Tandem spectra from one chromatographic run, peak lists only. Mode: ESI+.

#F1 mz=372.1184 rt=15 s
85.0285/3
97.0287/3
126.0350/5
127.0383/9
132.0350/7
138.0343/9
141.0379/4
143.0195/6
144.0346/6
145.0484/7
147.0393/20
148.0395/4
153.0394/12
155.0190/10
156.0437/12
161.0289/9
162.0450/16
165.0405/3
173.0288/21
174.0434/15
175.0374/4
183.0503/33
184.0522/7
185.0298/12
191.0406/5
192.0552/100
193.0551/15
200.0455/3
203.0398/17
215.0374/3
221.0504/9
233.0517/3
239.0631/3
245.0495/5
263.0597/7
282.0840/3

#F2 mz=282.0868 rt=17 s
85.0297/11
97.0282/11
117.0291/10
120.0266/8
127.0382/25
131.0192/16
132.0320/8
135.0290/12
138.0348/17
143.0191/40
144.0332/11
145.0468/12
147.0392/19
149.0279/8
155.0181/63
156.0450/14
157.0304/9
161.0304/29
162.0400/12
167.0185/18
173.0293/100
174.0318/22
175.0316/9
183.0481/17
185.0294/46
186.0286/10
187.0288/9
191.0383/9
192.0542/37
198.1120/20
203.0394/47
216.1218/39
221.0504/27
227.0425/9
244.1163/15
262.1273/14

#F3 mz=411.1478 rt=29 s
203.0522/25
229.0317/6
231.0839/100
232.0856/11

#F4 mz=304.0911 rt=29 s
128.0244/5
139.0389/100
140.0244/10
145.0521/6
149.0124/6
153.0204/11
153.0538/7
155.0327/5
163.0378/16
168.0672/5
177.0527/5
191.0390/15
195.0681/7
200.0457/10
201.0078/5
202.1074/5
219.0173/8
237.0274/5
302.1980/5

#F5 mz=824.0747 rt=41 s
203.0520/100
204.0566/10
205.0558/2
644.0123/32
645.0119/7

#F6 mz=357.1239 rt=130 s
84.9614/5
131.0009/23
138.0658/10
149.0101/31
163.0387/28
167.0206/11
195.0864/100
196.0925/8
255.0658/5
260.0829/6

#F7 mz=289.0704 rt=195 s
111.0087/2
121.0291/2
135.0439/3
139.0055/2
139.0386/100
140.0441/8
151.0368/5
153.0193/9
163.0385/17
164.0454/2
164.9883/3
177.0548/5
182.9972/4
201.0049/6
205.0477/8
215.0719/2
219.0165/4
226.9884/4
243.0138/3
244.9971/9
263.0072/17
281.0215/3
289.0724/3

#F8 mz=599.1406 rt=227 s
139.0401/3
181.0497/3
265.0865/2
287.0551/100
288.0585/100
289.0608/17
290.0638/2
293.0807/3
337.0712/2
449.1081/4
450.1125/11
451.1122/4

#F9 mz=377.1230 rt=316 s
123.1038/4
151.0740/4
152.0074/8
167.0267/4
191.0709/11
198.0177/25
213.0382/100
214.0423/11
216.0259/15
377.1227/6

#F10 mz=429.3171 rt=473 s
427.3395/15
429.3188/100

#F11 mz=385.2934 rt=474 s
203.0511/4
383.3155/23
385.2922/100

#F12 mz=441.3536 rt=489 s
441.3545/100

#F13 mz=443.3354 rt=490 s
441.3563/22
443.3345/100

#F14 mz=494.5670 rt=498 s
240.2329/8
242.2844/3
251.0474/9
268.2618/6
296.2966/7
298.3461/3
307.1088/18
308.1160/3
363.1712/27
364.1768/8
419.2345/7
441.2155/7
475.3024/2
494.5667/100

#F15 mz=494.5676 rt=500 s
218.1597/1
240.2322/5
242.2846/2
251.0500/6
268.2641/5
296.2941/5
297.3017/3
298.3451/2
307.1097/11
308.1093/2
363.1714/15
364.1733/3
419.2389/3
441.2195/4
442.2195/1
454.3233/1
475.3034/1
494.5666/100

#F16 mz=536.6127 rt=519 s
240.2282/4
368.4233/3
536.6136/100

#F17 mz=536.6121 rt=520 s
240.2242/3
536.6150/100

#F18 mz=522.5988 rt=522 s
80.9531/3
270.3192/3
522.5983/100

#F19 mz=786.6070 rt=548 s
124.9979/2
184.0735/100
185.0760/5
267.2668/2
268.2629/15
269.2675/2
520.4273/3
603.5383/8
604.5366/3
605.5505/18
606.5487/6
786.6016/7

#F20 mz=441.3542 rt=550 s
203.0529/6
438.5027/14
439.5075/5
441.3547/100

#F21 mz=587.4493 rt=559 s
558.0175/12
585.4677/2
587.4514/100

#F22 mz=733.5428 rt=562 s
184.0742/28
203.0520/2
339.2899/4
644.0062/2
733.5464/100

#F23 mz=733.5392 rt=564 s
184.0724/25
185.0760/4
339.2886/9
731.5597/3
733.5440/100

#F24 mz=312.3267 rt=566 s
88.0758/15
312.3257/100

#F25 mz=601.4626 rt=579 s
598.4161/2
601.4660/100

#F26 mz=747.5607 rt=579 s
121.0998/2
125.0004/3
184.0736/33
203.0511/3
265.2514/2
603.5346/11
604.4987/2
604.5427/5
605.5517/9
606.5670/5
747.5593/100

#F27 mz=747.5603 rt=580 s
184.0729/18
203.0591/1
240.2352/1
267.2711/1
603.5345/8
604.5391/3
605.5458/8
606.5485/3
745.5875/1
747.5599/100

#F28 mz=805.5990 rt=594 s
184.0718/7
805.6017/100

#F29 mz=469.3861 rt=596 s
466.5360/21
467.5388/13
469.3858/100

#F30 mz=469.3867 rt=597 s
203.0531/2
466.5324/11
467.5409/5
469.3872/100

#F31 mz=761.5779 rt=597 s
184.0733/100
185.0764/5
240.2313/3
758.0191/3
758.5153/2
759.6373/3
761.5768/67

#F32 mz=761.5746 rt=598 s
184.0731/100
185.0760/7
240.2345/2
759.6436/4
761.5761/97

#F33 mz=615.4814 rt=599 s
540.0068/2
615.4806/100

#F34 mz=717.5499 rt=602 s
184.0735/4
203.0524/3
575.5077/4
577.5113/4
717.5496/100

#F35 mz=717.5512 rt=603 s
81.0693/1
184.0744/2
203.0508/5
240.2390/2
575.5084/1
577.5187/1
713.9874/1
714.4738/2
717.5507/100

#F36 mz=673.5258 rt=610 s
155.0118/1
203.0532/1
284.8107/1
575.5067/2
576.5031/1
577.5259/2
670.4964/5
670.9980/5
671.5001/4
672.0016/1
673.5227/100

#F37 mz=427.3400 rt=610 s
203.0535/6
425.3605/7
427.3387/100

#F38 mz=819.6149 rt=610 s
117.0906/1
184.0742/3
203.0553/2
323.2908/4
631.5607/4
632.5695/2
816.7263/1
819.6176/100

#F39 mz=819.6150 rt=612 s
117.0908/2
184.0737/5
203.0494/2
285.2812/1
323.2911/2
324.2997/2
365.1166/2
368.9982/1
631.5698/6
632.5601/3
816.7231/2
819.6177/100

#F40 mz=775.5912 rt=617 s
184.0739/43
203.0476/2
240.2310/1
772.0161/2
772.2780/3
772.5395/4
772.7675/1
773.0327/2
775.5914/100

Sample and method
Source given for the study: food metagenome
MS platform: maXis
Sample: material: beverage_nondairy_fermented_tea_flavored; extract: ethanol; method: C18 RP-UHPLC, positive mode, maXis Impact
Dataset: GFOP - Food - Plate8 normalLQ
Tags: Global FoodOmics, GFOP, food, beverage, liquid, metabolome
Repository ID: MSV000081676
